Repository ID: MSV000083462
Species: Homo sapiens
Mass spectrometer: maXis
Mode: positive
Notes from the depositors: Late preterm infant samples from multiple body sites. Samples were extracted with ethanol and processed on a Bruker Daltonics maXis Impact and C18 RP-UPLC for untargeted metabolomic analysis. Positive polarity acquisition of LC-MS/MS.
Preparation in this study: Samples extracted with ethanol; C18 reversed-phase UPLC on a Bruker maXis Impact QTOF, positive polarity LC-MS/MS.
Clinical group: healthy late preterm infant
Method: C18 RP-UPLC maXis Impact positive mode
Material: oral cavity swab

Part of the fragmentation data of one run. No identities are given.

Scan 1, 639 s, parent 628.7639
115.0757 : 4, 117.0922 : 4, 174.0740 : 6, 203.0946 : 4, 389.2557 : 5, 438.2907 : 5, 447.2963 : 7, 505.3373 : 5,
621.4213 : 6, 628.7656 : 100

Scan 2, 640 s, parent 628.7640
117.0918 : 5, 174.0726 : 3, 389.2563 : 6, 409.2710 : 4, 438.2910 : 3, 447.2952 : 7, 505.3358 : 6, 563.3796 : 8,
621.4258 : 6, 628.7654 : 100

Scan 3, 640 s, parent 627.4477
115.0759 : 25, 117.0929 : 34, 186.1250 : 33, 389.2542 : 38, 447.2943 : 46, 467.3098 : 29, 505.3392 : 38, 563.3830 : 44,
621.4218 : 39, 624.0396 : 100

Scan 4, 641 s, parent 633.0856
174.0739 : 24, 203.0975 : 18, 232.1148 : 19, 249.0640 : 33, 563.3812 : 17, 621.4218 : 19, 629.4348 : 100, 629.7701 : 93,
630.1041 : 40, 630.4387 : 17

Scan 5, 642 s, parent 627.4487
117.0923 : 78, 175.1344 : 55, 389.2528 : 86, 409.2693 : 77, 438.2902 : 51, 447.2945 : 89, 505.3369 : 95, 563.3850 : 90,
621.4232 : 89, 624.0379 : 100

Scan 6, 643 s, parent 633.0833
174.0738 : 32, 203.0953 : 17, 249.0625 : 19, 307.1068 : 16, 563.3779 : 17, 629.1008 : 18, 629.4338 : 100, 629.7694 : 97,
630.1037 : 45, 630.4336 : 16

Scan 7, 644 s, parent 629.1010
117.0920 : 5, 389.2555 : 6, 409.2696 : 3, 438.2925 : 4, 447.2949 : 7, 467.3121 : 3, 505.3372 : 5, 563.3788 : 5,
621.4250 : 7, 629.1003 : 100

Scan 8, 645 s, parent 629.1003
117.0915 : 4, 380.2477 : 3, 389.2546 : 6, 409.2693 : 4, 438.2890 : 4, 447.2960 : 7, 505.3371 : 5, 563.3813 : 6,
621.4201 : 6, 629.1005 : 100

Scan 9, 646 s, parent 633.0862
174.0745 : 23, 203.0938 : 28, 247.0487 : 17, 249.0618 : 15, 365.1481 : 15, 563.3772 : 22, 621.4196 : 20, 629.4352 : 90,
629.7680 : 100, 630.1008 : 53

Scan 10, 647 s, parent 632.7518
174.0724 : 9, 209.0334 : 7, 232.1172 : 7, 247.0490 : 7, 249.0627 : 7, 621.4210 : 8, 629.0994 : 57, 629.4341 : 100,
629.7690 : 60, 630.1027 : 19

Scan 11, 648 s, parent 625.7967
117.0917 : 12, 389.2531 : 13, 409.2709 : 10, 447.2958 : 18, 505.3396 : 18, 563.3813 : 13, 621.4208 : 11, 622.0316 : 58,
623.0358 : 100, 624.0374 : 19

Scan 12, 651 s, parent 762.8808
117.0918 : 100, 186.1251 : 58, 389.2539 : 55, 409.2751 : 70, 438.2895 : 90, 447.2957 : 71, 496.3340 : 78, 505.3375 : 77,
525.3546 : 68, 737.5082 : 74

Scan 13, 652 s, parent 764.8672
117.0914 : 11, 409.2718 : 11, 438.2912 : 15, 467.3122 : 15, 467.8139 : 11, 496.3335 : 11, 525.3553 : 13, 679.4655 : 12,
737.5085 : 13, 764.8671 : 100

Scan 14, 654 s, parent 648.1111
115.0756 : 4, 337.1070 : 33, 338.1093 : 5, 389.2527 : 8, 438.2880 : 6, 447.2957 : 7, 505.3388 : 8, 563.3790 : 5,
621.4200 : 5, 648.1123 : 100

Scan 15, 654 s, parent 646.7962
117.0922 : 26, 175.1348 : 26, 337.1065 : 100, 389.2568 : 39, 409.2702 : 28, 438.2942 : 30, 447.2940 : 42, 505.3383 : 24,
563.3812 : 47, 621.4202 : 24

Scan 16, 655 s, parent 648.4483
117.0916 : 4, 337.1063 : 29, 389.2548 : 6, 409.2740 : 5, 447.2953 : 7, 496.3364 : 4, 505.3337 : 6, 563.3779 : 5,
621.4202 : 7, 648.4473 : 100

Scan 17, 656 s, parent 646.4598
117.0916 : 71, 337.1066 : 97, 389.2513 : 75, 409.2711 : 48, 438.2902 : 57, 447.2955 : 100, 467.3084 : 56, 505.3384 : 67,
563.3776 : 81, 621.4229 : 84

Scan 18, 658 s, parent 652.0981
174.0725 : 7, 203.0941 : 5, 249.0640 : 5, 337.1074 : 44, 338.1107 : 8, 648.4466 : 76, 648.7824 : 100, 649.1169 : 63,
649.4494 : 18, 649.7877 : 8

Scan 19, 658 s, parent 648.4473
337.1063 : 10, 380.2497 : 4, 389.2530 : 6, 409.2693 : 5, 438.2929 : 4, 447.2961 : 7, 505.3384 : 7, 563.3815 : 6,
621.4233 : 6, 648.4473 : 100

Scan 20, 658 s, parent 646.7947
117.0918 : 56, 175.1339 : 56, 337.1065 : 60, 389.2539 : 73, 409.2724 : 68, 438.2917 : 64, 447.2942 : 100, 505.3374 : 92,
563.3793 : 79, 621.4192 : 81

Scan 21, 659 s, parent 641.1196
117.0917 : 64, 175.1347 : 45, 380.2493 : 54, 389.2532 : 65, 409.2700 : 55, 438.2908 : 45, 447.2943 : 100, 467.3126 : 72,
505.3387 : 52, 563.3839 : 53

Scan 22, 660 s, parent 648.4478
117.0917 : 5, 337.1060 : 7, 389.2529 : 6, 409.2712 : 5, 438.2910 : 6, 447.2964 : 7, 505.3363 : 6, 563.3792 : 7,
621.4221 : 5, 648.4471 : 100

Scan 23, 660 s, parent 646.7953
117.0914 : 46, 380.2508 : 45, 389.2541 : 75, 409.2695 : 55, 438.2919 : 64, 447.2956 : 100, 467.3150 : 50, 505.3382 : 68,
563.3801 : 60, 621.4218 : 72

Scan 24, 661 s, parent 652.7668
174.0738 : 25, 203.0949 : 25, 249.0618 : 24, 337.1067 : 100, 338.1102 : 24, 563.3792 : 23, 621.4221 : 22, 649.1154 : 96,
649.4501 : 69, 649.7850 : 33

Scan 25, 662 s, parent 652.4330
174.0724 : 14, 249.0649 : 12, 307.1082 : 11, 337.1068 : 58, 621.4202 : 12, 648.4464 : 13, 648.7816 : 95, 649.1172 : 100,
649.4501 : 50, 649.7828 : 19

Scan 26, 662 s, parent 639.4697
117.0914 : 57, 380.2488 : 50, 389.2550 : 64, 409.2723 : 70, 438.2908 : 77, 447.2963 : 100, 467.3145 : 54, 496.3329 : 54,
505.3388 : 61, 563.3798 : 40

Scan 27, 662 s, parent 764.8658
117.0930 : 11, 175.1348 : 10, 380.2480 : 9, 409.2697 : 11, 438.2890 : 11, 467.3120 : 18, 496.3331 : 10, 679.4604 : 9,
737.5023 : 10, 764.8675 : 100

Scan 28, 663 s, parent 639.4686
117.0928 : 66, 380.2497 : 64, 389.2539 : 72, 409.2710 : 87, 438.2922 : 100, 447.2979 : 85, 467.3113 : 96, 496.3334 : 51,
505.3369 : 75, 563.3790 : 50

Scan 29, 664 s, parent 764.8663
117.0914 : 11, 175.1342 : 12, 380.2474 : 12, 409.2687 : 12, 438.2914 : 11, 467.3144 : 14, 496.3339 : 16, 679.4655 : 12,
737.5070 : 11, 764.8666 : 100

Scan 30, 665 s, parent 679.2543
337.1061 : 54, 338.1110 : 11, 365.1383 : 100, 366.1415 : 23

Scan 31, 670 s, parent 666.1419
117.0914 : 84, 175.1351 : 55, 389.2561 : 83, 445.2817 : 58, 447.2944 : 74, 467.3135 : 91, 496.3297 : 58, 505.3343 : 100,
563.3749 : 91, 621.4197 : 75

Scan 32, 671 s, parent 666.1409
117.0923 : 62, 380.2518 : 66, 389.2521 : 73, 409.2722 : 66, 438.2914 : 63, 447.2972 : 100, 467.3123 : 67, 505.3396 : 56,
563.3777 : 68, 621.4216 : 77

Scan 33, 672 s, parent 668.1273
380.2493 : 9, 389.2530 : 9, 409.2697 : 10, 438.2926 : 10, 447.2916 : 10, 467.3126 : 10, 505.3366 : 10, 563.3783 : 9,
621.4203 : 9, 668.1296 : 100

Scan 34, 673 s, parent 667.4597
117.0917 : 5, 389.2529 : 7, 409.2702 : 6, 438.2897 : 6, 447.2948 : 8, 467.3107 : 5, 505.3374 : 9, 563.3794 : 7,
621.4240 : 6, 667.4590 : 100

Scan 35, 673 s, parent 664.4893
117.0917 : 58, 389.2530 : 71, 409.2701 : 74, 438.2892 : 60, 447.2940 : 100, 467.3111 : 75, 496.3353 : 66, 505.3379 : 93,
563.3783 : 60, 621.4230 : 80

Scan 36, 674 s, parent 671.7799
174.0742 : 7, 249.0654 : 7, 563.3771 : 11, 621.4179 : 7, 667.7983 : 17, 668.1290 : 100, 668.4634 : 81, 668.7990 : 41,
669.1309 : 11, 669.4759 : 6

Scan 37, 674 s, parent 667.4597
389.2529 : 7, 409.2693 : 6, 438.2901 : 7, 447.2951 : 9, 467.3121 : 6, 496.3336 : 6, 505.3371 : 8, 563.3799 : 7,
621.4211 : 7, 667.4598 : 100

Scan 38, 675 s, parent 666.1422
117.0915 : 55, 389.2544 : 85, 409.2688 : 75, 438.2907 : 70, 447.2969 : 100, 467.3114 : 79, 496.3326 : 61, 505.3370 : 99,
563.3779 : 84, 621.4236 : 84

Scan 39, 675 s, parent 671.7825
174.0741 : 7, 203.0945 : 7, 249.0638 : 7, 365.1516 : 6, 621.4251 : 6, 667.7958 : 14, 668.1296 : 100, 668.4640 : 89,
668.7985 : 44, 669.1322 : 11

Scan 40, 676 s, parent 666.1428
117.0921 : 67, 389.2530 : 80, 409.2695 : 67, 438.2907 : 87, 447.2931 : 100, 467.3136 : 57, 496.3340 : 58, 505.3374 : 85,
563.3797 : 76, 621.4203 : 92

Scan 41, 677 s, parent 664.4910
380.2499 : 56, 389.2520 : 74, 409.2693 : 75, 438.2922 : 65, 447.2949 : 100, 467.3135 : 76, 496.3352 : 57, 505.3376 : 77,
563.3784 : 75, 621.4217 : 85

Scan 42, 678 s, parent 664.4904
117.0913 : 57, 380.2498 : 66, 389.2536 : 77, 409.2705 : 74, 438.2902 : 70, 447.2935 : 100, 467.3112 : 60, 505.3371 : 88,
563.3787 : 71, 621.4200 : 81

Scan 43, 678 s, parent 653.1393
99.0826 : 9, 108.0862 : 23, 117.0926 : 19, 157.1237 : 16, 175.1328 : 13, 233.1770 : 12, 337.1058 : 100, 338.1103 : 16,
447.2930 : 12, 563.3740 : 9

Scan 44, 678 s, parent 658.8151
117.0916 : 58, 175.1338 : 45, 380.2482 : 60, 389.2535 : 77, 409.2688 : 81, 438.2913 : 78, 447.2955 : 100, 467.3110 : 82,
505.3393 : 71, 563.3787 : 52

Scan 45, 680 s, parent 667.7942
389.2528 : 5, 409.2703 : 5, 438.2900 : 5, 447.2960 : 8, 467.3114 : 5, 496.3322 : 4, 505.3385 : 6, 563.3794 : 5,
621.4216 : 6, 667.7943 : 100

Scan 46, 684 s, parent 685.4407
174.0721 : 7, 203.0925 : 9, 232.1146 : 9, 290.1613 : 9, 409.2685 : 9, 445.2786 : 7, 467.3098 : 10, 563.3776 : 7,
679.4660 : 9, 685.4416 : 100

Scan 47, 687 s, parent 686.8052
117.0917 : 6, 380.2484 : 5, 409.2723 : 6, 438.2888 : 5, 447.2924 : 9, 496.3326 : 7, 505.3369 : 8, 563.3795 : 6,
679.4623 : 8, 686.8063 : 100

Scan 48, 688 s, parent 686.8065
380.2505 : 5, 389.2553 : 6, 438.2904 : 6, 447.2937 : 8, 467.3122 : 6, 505.3343 : 6, 563.3784 : 6, 621.4213 : 6,
679.4631 : 8, 686.8059 : 100

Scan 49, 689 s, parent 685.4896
175.1337 : 76, 389.2531 : 82, 409.2683 : 68, 438.2898 : 93, 447.2945 : 100, 467.3123 : 76, 505.3364 : 100, 563.3818 : 100,
621.4174 : 81, 679.4630 : 76

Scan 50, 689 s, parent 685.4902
117.0913 : 62, 389.2530 : 61, 409.2691 : 53, 438.2915 : 87, 447.2943 : 100, 467.3096 : 58, 505.3402 : 79, 563.3764 : 61,
621.4189 : 80, 679.4651 : 82

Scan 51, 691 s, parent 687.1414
389.2529 : 6, 409.2694 : 5, 438.2893 : 6, 447.2969 : 6, 467.3121 : 7, 505.3395 : 6, 563.3783 : 6, 621.4196 : 4,
679.4608 : 7, 687.1412 : 100

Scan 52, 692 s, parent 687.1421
380.2489 : 5, 389.2537 : 5, 409.2692 : 6, 438.2918 : 6, 447.2958 : 7, 467.3120 : 5, 496.3328 : 5, 505.3362 : 6,
679.4637 : 6, 687.1414 : 100

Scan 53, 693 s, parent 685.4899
117.0911 : 90, 389.2523 : 100, 409.2697 : 97, 438.2897 : 87, 447.2932 : 88, 467.3115 : 83, 505.3362 : 88, 563.3767 : 83,
621.4210 : 82, 679.4655 : 84

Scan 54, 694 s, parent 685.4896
380.2490 : 64, 389.2513 : 77, 409.2701 : 71, 438.2910 : 91, 447.2943 : 100, 467.3100 : 81, 505.3380 : 85, 563.3798 : 76,
621.4205 : 90, 679.4614 : 83

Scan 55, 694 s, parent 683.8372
380.2475 : 67, 389.2524 : 74, 409.2699 : 82, 438.2905 : 95, 447.2963 : 100, 467.3125 : 90, 505.3355 : 77, 563.3787 : 75,
621.4210 : 81, 679.4608 : 86

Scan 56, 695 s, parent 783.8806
117.0924 : 8, 409.2678 : 7, 438.2913 : 8, 447.2946 : 8, 467.3120 : 12, 496.3333 : 8, 525.3514 : 6, 554.3716 : 7,
563.3810 : 6, 783.8774 : 100

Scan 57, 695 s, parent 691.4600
174.0727 : 11, 249.0664 : 11, 621.4190 : 8, 679.4662 : 8, 687.4825 : 24, 687.8112 : 100, 688.1443 : 79, 688.4795 : 31,
688.8140 : 10, 691.4653 : 11

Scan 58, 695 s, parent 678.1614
337.1065 : 53, 365.1372 : 100, 366.1418 : 24, 389.2542 : 17, 409.2698 : 18, 438.2913 : 16, 447.2949 : 21, 467.3131 : 15,
496.3310 : 14, 505.3360 : 12

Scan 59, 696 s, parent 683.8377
380.2483 : 64, 389.2524 : 73, 409.2694 : 71, 438.2903 : 89, 447.2946 : 100, 467.3116 : 66, 505.3380 : 74, 563.3773 : 65,
621.4208 : 66, 679.4631 : 75

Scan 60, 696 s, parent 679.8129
337.1070 : 46, 365.1378 : 100, 366.1405 : 23, 389.2518 : 18, 409.2696 : 20, 438.2895 : 22, 447.2927 : 27, 467.3121 : 20,
496.3348 : 19, 505.3380 : 22

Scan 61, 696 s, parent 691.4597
209.0333 : 7, 365.1453 : 7, 621.4227 : 7, 679.4655 : 10, 687.4753 : 20, 687.8098 : 100, 688.1451 : 78, 688.4790 : 35,
688.8149 : 10, 691.4675 : 8

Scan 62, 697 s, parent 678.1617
117.0914 : 16, 337.1063 : 45, 365.1375 : 100, 366.1405 : 20, 389.2522 : 19, 409.2682 : 16, 447.2964 : 18, 467.3121 : 19,
496.3335 : 15, 505.3378 : 16

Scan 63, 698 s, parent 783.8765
409.2678 : 6, 438.2891 : 10, 438.7932 : 6, 447.2952 : 7, 467.3123 : 9, 496.3297 : 7, 496.8350 : 7, 525.3546 : 8,
737.5035 : 8, 783.8794 : 100

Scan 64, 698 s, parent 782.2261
117.0929 : 76, 409.2701 : 71, 438.2905 : 100, 447.2931 : 60, 467.3127 : 69, 467.8098 : 57, 496.3331 : 100, 525.3557 : 63,
554.3729 : 66, 737.5043 : 75

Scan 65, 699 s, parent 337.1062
115.9676 : 5, 116.9726 : 5, 335.1854 : 13, 337.1072 : 100

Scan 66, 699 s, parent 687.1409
389.2534 : 4, 409.2687 : 5, 438.2900 : 5, 447.2954 : 6, 467.3116 : 4, 496.3318 : 4, 505.3372 : 4, 621.4205 : 5,
679.4625 : 5, 687.1411 : 100

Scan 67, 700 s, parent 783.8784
186.1254 : 8, 409.2693 : 7, 438.2902 : 7, 447.2932 : 7, 467.3105 : 10, 496.3334 : 9, 505.3393 : 7, 525.3553 : 6,
737.5038 : 7, 783.8789 : 100

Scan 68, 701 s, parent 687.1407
389.2531 : 4, 409.2691 : 3, 438.2888 : 4, 447.2948 : 5, 467.3109 : 4, 496.3329 : 4, 505.3374 : 4, 621.4202 : 4,
679.4617 : 4, 687.1407 : 100

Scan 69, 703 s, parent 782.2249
117.0926 : 65, 389.2531 : 84, 438.2914 : 100, 447.2978 : 56, 496.3329 : 96, 525.3562 : 68, 554.3789 : 65, 583.3961 : 63,
621.4194 : 66, 737.5093 : 55

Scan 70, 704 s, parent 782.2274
117.0912 : 62, 380.2486 : 65, 409.2661 : 100, 438.2890 : 76, 447.2961 : 66, 467.3116 : 85, 496.3339 : 72, 525.3514 : 59,
554.3770 : 59, 737.5004 : 64

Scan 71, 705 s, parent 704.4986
117.0910 : 6, 186.1250 : 6, 365.1374 : 100, 366.1414 : 10, 380.2507 : 6, 389.2502 : 7, 409.2737 : 6, 438.2918 : 6,
447.2949 : 7, 686.8091 : 6

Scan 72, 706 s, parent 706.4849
117.0907 : 5, 365.1377 : 76, 366.1407 : 16, 409.2686 : 4, 438.2903 : 6, 447.2952 : 7, 467.3100 : 7, 621.4191 : 4,
679.4603 : 5, 706.4902 : 100

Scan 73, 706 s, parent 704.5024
117.0926 : 10, 175.1333 : 8, 365.1376 : 100, 366.1400 : 13, 447.2990 : 12, 496.3312 : 7, 496.8299 : 7, 505.3350 : 7,
563.3824 : 8, 679.4607 : 8

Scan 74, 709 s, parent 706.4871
365.1373 : 41, 366.1408 : 8, 380.2476 : 7, 409.2671 : 4, 438.2919 : 4, 447.2949 : 6, 467.3114 : 4, 505.3354 : 4,
621.4208 : 5, 706.4886 : 100

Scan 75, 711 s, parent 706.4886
365.1369 : 25, 366.1402 : 4, 409.2697 : 5, 438.2912 : 5, 447.2935 : 5, 467.3107 : 5, 496.3367 : 4, 563.3760 : 5,
679.4600 : 5, 706.4875 : 100

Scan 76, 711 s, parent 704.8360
365.1369 : 100, 380.2491 : 19, 389.2542 : 21, 409.2708 : 24, 438.2903 : 24, 447.2948 : 26, 467.3121 : 23, 505.3359 : 19,
621.4219 : 28, 679.4625 : 27

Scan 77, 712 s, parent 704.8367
117.0906 : 27, 365.1371 : 100, 389.2525 : 25, 409.2672 : 32, 438.2893 : 39, 447.2935 : 28, 467.3126 : 28, 505.3351 : 28,
621.4211 : 26, 679.4594 : 29

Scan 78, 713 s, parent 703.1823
365.1376 : 100, 380.2480 : 43, 409.2683 : 69, 438.2908 : 59, 447.2957 : 50, 467.3087 : 53, 496.3326 : 57, 505.3370 : 42,
563.3770 : 44, 621.4169 : 45

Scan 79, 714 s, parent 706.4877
365.1375 : 12, 380.2480 : 4, 409.2705 : 3, 438.2890 : 4, 447.2936 : 5, 467.3110 : 4, 496.3325 : 4, 621.4186 : 4,
679.4619 : 4, 706.4882 : 100

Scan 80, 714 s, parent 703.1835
365.1367 : 100, 389.2525 : 56, 409.2678 : 66, 438.2899 : 68, 447.2936 : 64, 467.3099 : 66, 496.3316 : 72, 563.3790 : 51,
621.4209 : 55, 679.4606 : 54

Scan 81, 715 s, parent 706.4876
365.1375 : 11, 380.2484 : 4, 409.2684 : 4, 438.2915 : 5, 447.2948 : 4, 467.3114 : 5, 496.3326 : 4, 621.4225 : 5,
679.4637 : 4, 706.4874 : 100

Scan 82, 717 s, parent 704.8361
117.0919 : 42, 365.1374 : 100, 409.2678 : 46, 438.2899 : 60, 447.2944 : 54, 467.3130 : 59, 496.3304 : 48, 505.3360 : 47,
621.4200 : 55, 679.4623 : 49

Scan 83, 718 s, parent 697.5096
117.0914 : 59, 175.1337 : 57, 389.2512 : 50, 409.2700 : 74, 438.2889 : 100, 438.7942 : 61, 447.2967 : 76, 467.3082 : 63,
496.3318 : 53, 505.3343 : 52

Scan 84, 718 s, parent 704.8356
365.1378 : 100, 389.2528 : 53, 409.2694 : 60, 438.2883 : 75, 447.2950 : 62, 467.3107 : 64, 496.3324 : 56, 505.3354 : 61,
621.4197 : 53, 679.4591 : 48

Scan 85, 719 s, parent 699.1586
117.0910 : 74, 380.2482 : 68, 389.2529 : 71, 409.2676 : 90, 438.2894 : 100, 447.2930 : 79, 467.3114 : 80, 496.3306 : 79,
505.3373 : 76, 563.3763 : 57

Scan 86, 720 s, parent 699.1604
117.0917 : 62, 175.1334 : 54, 380.2470 : 73, 389.2523 : 67, 409.2690 : 83, 438.2883 : 100, 447.2937 : 70, 467.3123 : 81,
496.3309 : 70, 505.3354 : 65

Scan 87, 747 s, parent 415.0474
105.0343 : 37, 149.0597 : 100, 150.0638 : 6, 150.9836 : 12, 168.9963 : 5, 195.0108 : 9, 212.9850 : 11, 239.0002 : 20,
265.0183 : 7, 283.0266 : 26

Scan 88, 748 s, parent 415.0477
105.0331 : 37, 149.0599 : 100, 150.0643 : 9, 150.9847 : 16, 177.0005 : 7, 194.9776 : 6, 195.0105 : 11, 212.9847 : 14,
238.9992 : 20, 283.0247 : 29
